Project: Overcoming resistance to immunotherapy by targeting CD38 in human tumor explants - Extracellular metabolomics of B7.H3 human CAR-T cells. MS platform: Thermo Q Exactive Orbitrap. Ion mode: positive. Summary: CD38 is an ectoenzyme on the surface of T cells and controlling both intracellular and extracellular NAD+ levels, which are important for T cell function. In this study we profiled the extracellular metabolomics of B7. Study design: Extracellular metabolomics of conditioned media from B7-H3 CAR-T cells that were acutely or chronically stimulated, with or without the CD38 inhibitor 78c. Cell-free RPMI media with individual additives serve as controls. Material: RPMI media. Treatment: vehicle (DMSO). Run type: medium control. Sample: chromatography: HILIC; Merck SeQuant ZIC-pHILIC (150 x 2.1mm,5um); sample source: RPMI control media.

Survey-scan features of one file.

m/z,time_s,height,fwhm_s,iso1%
469.195,272,8.5e5,22,-
155.093,272,7.2e5,11,-
96.044,272,4.1e5,13,-
114.033,273,2.2e6,10,-
333.177,273,1.1e6,20,-
123.040,273,4.7e5,20,-
189.069,273,4.4e5,20,-
420.170,273,4.2e5,17,-
164.118,273,3.9e5,10,-
116.073,274,9.6e5,14,-
114.075,274,7.6e5,16,-
198.080,274,7.1e5,18,-
212.103,276,1.2e6,25,-
114.057,276,7.3e5,10,-
166.073,277,2.5e6,18,-
86.071,277,2.4e6,13,-
129.066,277,2.1e6,13,-
101.071,277,1.4e6,8,-
441.198,277,5.7e5,18,-
291.060,277,4.1e5,18,-
228.122,278,1.9e6,11,-
129.104,278,7.6e5,8,-
488.158,278,5.8e5,15,-
326.146,278,5.5e5,17,-
73.076,279,1.8e6,5,-
97.076,279,1.2e6,7,-
128.034,279,9.2e5,16,-
163.098,279,7.0e5,11,-
151.098,279,5.1e5,7,-
118.082,279,5.1e5,14,-
114.099,280,2.7e6,13,-
249.107,280,5.8e5,13,-
114.083,280,4.6e5,13,-
220.069,280,3.7e5,32,-
402.114,281,2.6e6,16,19
339.141,281,2.0e6,13,-
311.037,281,8.3e5,30,-
115.073,281,7.5e5,10,-
350.121,281,5.1e5,31,-
118.065,282,3.2e6,5,-
152.022,282,4.6e5,15,-
278.087,284,1.7e6,17,-
508.186,284,6.0e5,10,-
233.096,284,5.7e5,18,-
96.056,284,3.9e5,17,-
226.082,285,2.2e6,13,-
423.189,285,8.6e5,20,-
353.087,285,7.1e5,10,-
438.181,285,4.4e5,18,-
179.093,285,3.7e5,9,-
241.155,286,2.6e6,24,15
237.087,286,1.0e6,13,-
322.176,286,4.4e5,13,-
77.038,287,1.0e6,5,-
177.102,287,6.9e5,40,-
169.094,287,4.8e5,20,-
91.054,288,1.7e6,8,-
392.076,288,9.3e5,25,-
194.085,288,3.9e5,10,-
120.074,289,1.6e6,16,-
393.070,289,6.2e5,23,-
727.208,290,2.6e6,20,-
121.078,290,2.0e6,6,-
119.069,290,1.5e6,22,-
597.205,290,1.4e6,16,38
706.229,290,1.2e6,17,-
551.200,290,7.5e5,14,-
222.123,290,6.7e5,14,-
174.113,290,6.3e5,26,-
192.102,290,6.2e5,30,-
519.200,290,6.0e5,10,-
420.202,290,4.7e5,10,-
243.098,290,4.7e5,16,-
184.061,290,4.6e5,35,-
210.050,292,1.8e6,22,-
356.125,292,7.6e5,22,-
79.054,292,6.6e5,13,-
307.111,293,3.4e6,11,-
124.087,293,3.2e6,5,-
207.113,293,2.9e6,17,-
101.071,293,2.6e6,8,-
91.054,293,2.4e6,14,-
122.071,293,2.3e6,11,-
110.071,293,2.2e6,5,-
156.077,293,2.0e6,5,-
152.082,293,1.7e6,8,-
113.071,293,1.5e6,8,-
158.093,293,1.5e6,7,-
115.087,293,1.2e6,10,-
207.124,293,1.2e6,9,-
148.076,293,1.1e6,17,-
164.093,293,1.1e6,5,-
102.046,293,9.4e5,10,-
161.046,293,8.2e5,28,-
253.131,293,7.9e5,21,-
168.077,293,7.2e5,13,-
377.105,293,6.0e5,15,-
352.942,293,5.9e5,22,-
326.158,293,5.4e5,10,-
250.092,294,2.4e6,26,-
128.053,294,1.8e6,22,-
298.114,294,6.7e5,11,-
181.080,294,5.7e5,40,-
91.053,294,4.1e5,48,-
167.084,295,3.4e6,15,-
705.226,295,2.6e6,22,-
166.096,295,2.6e6,15,-
353.139,295,2.3e6,29,-
560.207,295,1.7e6,17,-
120.087,295,1.6e6,20,-
166.075,295,1.5e6,16,-
105.070,295,9.0e5,16,-
404.218,295,8.4e5,23,-
217.064,295,7.8e5,26,-
162.039,295,6.0e5,20,-
326.125,295,3.8e5,28,-
114.037,296,2.9e6,25,-
166.145,296,1.9e6,14,-
120.117,296,1.5e6,14,-
518.196,296,1.4e6,17,-
77.039,296,1.4e6,16,-
119.073,296,1.1e6,17,-
172.080,296,5.8e5,39,-
108.052,296,4.5e5,15,-
489.442,296,4.1e5,10,-
687.214,296,3.9e5,10,-
166.031,297,1.5e6,8,-
120.047,297,1.2e6,8,-
166.100,297,9.2e5,15,-
166.111,297,9.1e5,10,-
145.084,297,8.5e5,17,-
120.096,297,7.3e5,13,-
332.112,297,6.8e5,36,-
353.081,297,5.2e5,11,-
314.110,297,4.4e5,13,-
312.125,297,4.4e5,13,-
169.084,297,4.0e5,16,-
230.114,299,2.5e6,18,-
550.198,299,2.1e6,16,-
152.108,299,6.9e5,14,-
158.090,299,6.3e5,16,-
88.278,299,5.1e5,51,-
464.162,299,4.2e5,8,-
139.070,299,4.1e5,10,-
395.127,300,2.2e6,29,25
353.135,300,1.9e6,14,-
415.098,300,6.3e5,31,-
353.296,300,5.7e5,21,-
311.160,300,5.3e5,15,-
331.108,301,3.3e6,34,-
325.154,301,2.4e6,20,-
325.122,301,1.7e6,46,-
268.134,301,1.4e6,17,30
347.136,301,9.0e5,24,-
417.109,301,4.7e5,15,-
398.128,302,7.0e5,38,-
200.092,303,1.1e6,41,-
189.124,303,7.8e5,45,-
347.083,303,7.3e5,25,-
256.101,303,4.3e5,29,-
157.061,304,3.4e6,30,-
198.078,304,5.3e5,10,-
273.108,304,5.1e5,14,-
259.137,304,4.5e5,21,-
137.082,305,8.2e5,8,-
209.201,305,5.4e5,29,-
335.071,305,4.8e5,23,-
240.098,305,3.7e5,28,-
129.066,307,1.8e6,15,-
213.099,307,1.6e6,40,-
201.124,307,1.3e6,16,-
88.076,307,7.7e5,45,-
186.076,308,2.3e6,20,-
230.139,308,2.2e6,30,-
245.113,308,1.6e6,41,-
252.034,308,9.6e5,29,-
199.072,308,7.7e5,22,-
127.050,308,5.9e5,14,-
151.087,308,5.8e5,18,-
222.080,308,5.2e5,43,-
74.097,308,5.0e5,31,-
155.034,309,1.5e6,17,-
189.073,309,9.9e5,12,-
218.102,309,4.9e5,21,-
112.039,309,4.0e5,16,-
173.045,310,2.2e6,14,-
242.114,310,1.1e6,15,-
160.060,310,9.6e5,22,-
290.087,310,8.8e5,40,-
195.077,310,8.2e5,20,-
312.152,310,6.8e5,12,-
168.138,310,5.4e5,31,-
158.081,310,4.6e5,22,-
511.137,310,3.8e5,13,-
204.087,311,3.0e6,20,-
258.134,311,2.9e6,25,-
248.149,311,1.2e6,28,-
123.081,311,1.2e6,14,-
214.091,311,9.7e5,40,-
183.077,311,9.2e5,14,-
234.149,311,9.1e5,31,-
510.226,311,8.7e5,12,-
156.066,311,7.8e5,23,-
273.119,311,7.1e5,15,-
146.980,311,6.8e5,23,-
202.180,311,4.9e5,29,-
155.107,311,4.6e5,23,-
320.151,311,4.5e5,21,-
248.094,311,4.5e5,10,-
101.071,311,4.4e5,18,-
162.076,311,4.3e5,22,-
279.159,311,3.9e5,25,-
201.087,312,2.7e6,15,11
139.098,312,1.5e6,14,-
144.982,312,1.4e6,23,-
394.188,312,1.4e6,13,-
144.066,312,1.3e6,20,-
124.063,312,1.3e6,13,-
102.055,312,1.2e6,18,-
73.076,312,9.6e5,10,-
200.054,312,7.5e5,17,-
138.055,312,7.0e5,18,-
313.092,312,5.9e5,8,-
176.092,312,5.9e5,24,-
308.116,312,5.8e5,40,-
125.082,312,5.5e5,13,-
137.004,312,5.1e5,16,-
189.087,312,4.7e5,17,-
331.130,312,4.0e5,7,-
220.082,312,4.0e5,26,-
228.098,313,3.3e6,12,12
128.071,313,1.3e6,25,-
126.066,313,1.1e6,41,-
262.165,313,1.1e6,24,-
273.084,313,1.0e6,9,-
137.082,313,9.7e5,5,-
186.113,313,8.5e5,10,-
240.109,313,7.8e5,12,-
136.087,313,7.7e5,12,-
178.072,313,7.6e5,15,-
179.093,313,7.4e5,6,-
347.103,313,7.2e5,29,-
128.082,313,6.4e5,7,-
137.088,313,6.3e5,16,-
170.092,313,6.1e5,16,-
151.098,313,6.0e5,20,-
163.098,313,5.8e5,12,-
168.063,313,5.5e5,12,-
126.055,313,5.0e5,28,-
152.047,313,5.0e5,18,-
100.076,313,4.7e5,21,-
117.066,313,4.7e5,6,-
168.069,313,4.5e5,29,-
168.066,313,4.5e5,22,-
139.087,313,4.4e5,17,-
134.081,313,4.3e5,14,-
168.077,313,4.2e5,14,-
123.067,313,4.0e5,14,-
115.087,313,3.9e5,17,-
283.140,313,3.8e5,21,-
193.109,313,3.8e5,14,-
364.136,315,1.2e6,12,-
228.196,315,1.1e6,28,-
314.088,315,9.8e5,10,-
173.083,315,4.9e5,10,-
89.071,315,4.3e5,16,-
142.050,316,1.7e6,17,-
119.035,316,7.6e5,10,-
194.085,316,7.4e5,29,-
294.141,316,5.1e5,14,-
214.144,316,4.6e5,14,-
175.002,317,2.5e6,18,-
509.218,317,1.8e6,23,-
295.066,317,1.7e6,15,-
273.125,317,1.3e6,10,20
110.035,317,6.2e5,13,-
123.040,317,4.7e5,22,-
178.123,317,4.6e5,26,-
109.076,317,4.4e5,17,-
234.097,317,4.3e5,44,-
211.071,317,3.9e5,18,-
186.160,317,3.7e5,36,-
137.003,318,7.0e5,17,-
183.069,318,4.3e5,16,-
282.118,318,3.8e5,22,-
241.082,320,6.2e5,37,-
108.068,320,5.0e5,15,-
310.113,320,4.1e5,15,-
130.159,322,3.1e6,28,-
148.097,322,1.2e6,16,-
137.053,322,1.1e6,15,-
174.089,322,6.9e5,17,-
124.039,322,5.2e5,23,-
172.097,322,4.4e5,31,-
345.130,323,3.8e5,10,-
132.118,324,1.2e6,18,-
275.158,324,4.6e5,14,-
244.118,324,4.4e5,20,-
144.102,325,2.4e6,40,-
316.137,325,2.2e6,44,-
111.055,325,1.2e6,35,-
210.096,325,1.1e6,15,-
258.108,325,5.5e5,20,-
192.066,326,2.1e6,17,-
291.170,326,1.3e6,11,-
132.091,326,1.0e6,6,-
146.060,326,5.5e5,20,-
304.084,326,5.0e5,13,-
436.162,326,4.0e5,8,-
136.076,327,1.8e6,44,-
132.085,327,1.3e6,13,-
132.113,327,1.1e6,20,-
245.150,328,1.6e6,24,-
217.097,328,9.2e5,21,-
420.150,328,9.0e5,38,-
287.196,328,4.0e5,23,-
120.045,328,3.7e5,23,-
317.140,330,3.8e5,29,-
132.096,332,3.0e6,21,-
86.094,332,1.6e6,15,-
86.093,332,9.2e5,7,-
86.075,332,7.0e5,6,-
102.066,332,6.8e5,14,-
132.110,333,1.7e6,20,-
187.144,333,4.9e5,51,-
75.031,333,4.3e5,16,-
138.116,334,1.3e6,18,-
174.132,334,5.9e5,22,-
269.124,334,5.6e5,13,-
221.092,335,2.4e6,23,11
132.143,335,2.3e6,14,-
132.094,335,2.0e6,17,-
132.081,335,3.9e5,23,-
230.114,336,2.6e6,21,12
132.091,336,8.4e5,8,-
86.118,336,6.4e5,15,-
417.109,336,4.4e5,8,-
164.092,338,6.0e5,15,-
184.108,338,5.5e5,31,-
227.086,338,5.2e5,10,-
132.060,339,1.2e6,8,-
175.119,340,8.5e5,47,-
142.123,340,4.1e5,61,-
98.071,340,3.7e5,13,-
320.134,342,1.1e6,18,-
244.154,342,9.3e5,22,-
216.123,342,4.2e5,29,-
132.144,343,1.0e6,9,-
151.144,343,6.3e5,13,-
202.119,343,5.3e5,17,-
198.113,343,4.7e5,17,-
204.113,343,4.5e5,10,-
168.077,343,4.2e5,18,-
172.133,345,1.6e6,16,-
158.081,345,1.1e6,16,-
163.071,345,9.7e5,15,-
232.082,345,7.4e5,11,-
88.076,345,7.3e5,13,-
313.115,345,6.9e5,16,-
285.108,345,6.0e5,9,-
153.066,345,5.9e5,21,-
170.118,345,4.6e5,21,-
158.093,345,4.1e5,23,-
145.061,345,3.8e5,11,-
124.087,346,2.1e6,11,-
194.085,346,1.2e6,47,-
275.124,346,6.6e5,14,-
130.050,346,4.9e5,25,-
168.138,346,3.9e5,15,-
264.108,346,3.8e5,11,-
128.954,347,2.0e6,77,-
370.234,347,1.7e6,39,29
286.140,347,9.6e5,18,22
172.116,347,5.5e5,14,-
249.108,347,5.1e5,14,-
358.197,347,3.9e5,62,-
217.119,348,7.3e5,14,-
160.097,349,1.0e6,15,-
265.118,349,5.2e5,16,-
237.196,349,5.0e5,18,-
220.082,349,3.9e5,16,-
526.223,350,1.3e6,42,32
257.077,350,4.1e5,22,-
158.045,350,3.8e5,14,-
112.051,351,1.9e6,13,-
193.155,353,3.0e6,9,-
132.143,353,2.1e6,10,-
350.182,353,1.9e6,18,-
132.086,353,1.2e6,18,-
106.086,353,1.1e6,17,-
195.038,353,1.0e6,14,-
132.117,353,8.1e5,9,-
134.108,354,3.0e6,20,-
118.121,354,8.0e5,7,-
304.150,355,2.7e6,13,-
329.142,355,8.0e5,16,-
88.103,355,3.8e5,25,-
132.062,356,2.5e6,10,-
223.165,356,9.1e5,9,-
86.075,356,8.3e5,14,-
